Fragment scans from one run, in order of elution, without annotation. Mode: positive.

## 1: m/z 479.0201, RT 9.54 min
- small (up to 15%): 89.1163
- large (over 15%): 88.1130

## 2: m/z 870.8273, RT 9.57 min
- small (up to 15%): 184.0733; 870.8189
- large (over 15%): 480.5501; 592.6384

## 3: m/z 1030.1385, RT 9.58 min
- small (up to 15%): 264.2692; 438.5026; 594.5837; 612.5953; 994.8740
- large (over 15%): 480.5500; 1012.8739; 1030.1343

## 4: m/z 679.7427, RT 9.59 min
- small (up to 15%): 88.1139
- large (over 15%): 592.6373; 679.7417

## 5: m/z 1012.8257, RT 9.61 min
- small (up to 15%): 339.2888; 401.2893; 409.2935; 427.3048; 549.4879; 577.5189; 612.5908
- large (over 15%): 313.2722; 551.5032; 1012.8380

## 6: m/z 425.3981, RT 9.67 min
- small (up to 15%): 123.1171; 124.1209; 285.3328; 369.3837
- large (over 15%): 300.3275; 301.3295; 425.3973

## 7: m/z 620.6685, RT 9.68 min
- small (up to 15%): 282.2800; 324.3256; 352.3571; 356.3518; 380.3884; 602.6573
- large (over 15%): 252.2690; 264.2689; 590.5839; 602.5842

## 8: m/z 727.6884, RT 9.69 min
- small (up to 15%): 340.2846; 340.2975; 426.4033; 428.4064; 629.5383
- large (over 15%): 339.2933; 341.2911; 427.4171; 692.6570; 727.6943

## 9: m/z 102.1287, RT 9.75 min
- small (up to 15%): 58.0679; 74.0983
- large (over 15%): 60.0476; 60.0842; 102.1278

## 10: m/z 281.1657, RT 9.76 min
- small (up to 15%): 121.0301; 122.0302; 123.0328; 205.0861; 206.0898
- large (over 15%): 149.0233; 150.0258; 151.0283; 207.0912; 281.1649

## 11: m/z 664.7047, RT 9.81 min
- small (up to 15%): 284.2946; 495.2643; 496.2711; 552.3332; 629.6588; 646.6130; 647.6650
- large (over 15%): 606.6498; 608.3925; 664.7040

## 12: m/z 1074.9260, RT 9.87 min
- small (up to 15%): 264.2682; 612.6071
- large (over 15%): 630.6172; 1056.9121; 1074.9178

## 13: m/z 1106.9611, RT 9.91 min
- small (up to 15%): 420.4217; 422.4348; 427.3038; 604.6054; 630.6221; 1030.9019; 1048.8839; 1048.9131; 1088.9202
- large (over 15%): 1106.9590

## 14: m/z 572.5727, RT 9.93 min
- large (over 15%): 534.5969; 536.6048; 572.5740

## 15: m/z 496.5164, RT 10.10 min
- small (up to 15%): 216.2310; 283.3228; 408.4199; 452.5203; 479.4936; 494.9626
- large (over 15%): 282.3154; 284.3313; 300.3263

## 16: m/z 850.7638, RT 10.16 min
- small (up to 15%): 549.4769; 550.4828; 551.4886; 552.4939; 575.4957; 576.4962; 577.5062; 578.5101; 579.5137
- large (over 15%): 850.7682

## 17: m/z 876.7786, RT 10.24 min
- large (over 15%): 575.4982; 576.5002; 577.5036; 578.5141; 579.5184; 601.5085; 602.5149; 603.5244; 691.6486; 859.7625

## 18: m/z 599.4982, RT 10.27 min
- small (up to 15%): 135.1187; 562.6287
- large (over 15%): 563.6317; 599.5018

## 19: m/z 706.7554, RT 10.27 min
- small (up to 15%): 59.0625; 184.0723; 284.2956; 340.3583; 689.6971; 689.7294
- large (over 15%): 648.6978; 706.7532

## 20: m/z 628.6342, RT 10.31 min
- small (up to 15%): 264.2658; 284.3359; 350.3416; 411.3489; 467.4104; 534.9130; 537.9568; 538.1329
- large (over 15%): 536.6130; 628.6378

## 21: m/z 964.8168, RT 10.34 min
- small (up to 15%): 536.6174; 537.6155; 904.6982
- large (over 15%): 879.7408; 964.8312

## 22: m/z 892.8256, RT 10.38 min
- small (up to 15%): 88.1139; 323.0990; 536.6113; 575.3782; 827.6456; 827.6813; 857.6899; 857.7187
- large (over 15%): 879.7463; 892.8257

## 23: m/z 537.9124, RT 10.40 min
- small (up to 15%): 535.7218
- large (over 15%): 284.3313; 285.3347; 535.9048

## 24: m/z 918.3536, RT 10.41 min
- small (up to 15%): 611.9061; 615.5215; 615.8938; 915.4156
- large (over 15%): 612.8832; 613.8887; 614.8967; 918.3469

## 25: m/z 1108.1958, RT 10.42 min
- small (up to 15%): 1089.9626
- large (over 15%): 536.6128; 1108.1920

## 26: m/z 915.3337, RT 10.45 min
- small (up to 15%): 609.8661; 614.8940
- large (over 15%): 610.8726; 611.8790; 612.8851; 613.8917; 915.3319

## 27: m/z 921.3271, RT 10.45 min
- small (up to 15%): 611.8828; 612.8857; 632.8543; 633.8602
- large (over 15%): 613.8881; 614.8945; 615.8983; 616.9004

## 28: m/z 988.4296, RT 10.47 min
- small (up to 15%): 88.1124; 905.7504; 906.7610; 930.7551
- large (over 15%): 988.4290

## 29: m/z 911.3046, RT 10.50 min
- small (up to 15%): 606.8451; 609.8618; 610.8719; 611.8723; 612.8832; 829.7379; 905.7589
- large (over 15%): 607.8533; 608.8572; 911.3058

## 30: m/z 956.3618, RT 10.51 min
- small (up to 15%): 59.0631; 855.7028; 855.7440
- large (over 15%): 956.3565

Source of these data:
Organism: Mus musculus
Strain: C57BL/6
Material: dorsal root ganglia
Time: 24 weeks of age
Treatment: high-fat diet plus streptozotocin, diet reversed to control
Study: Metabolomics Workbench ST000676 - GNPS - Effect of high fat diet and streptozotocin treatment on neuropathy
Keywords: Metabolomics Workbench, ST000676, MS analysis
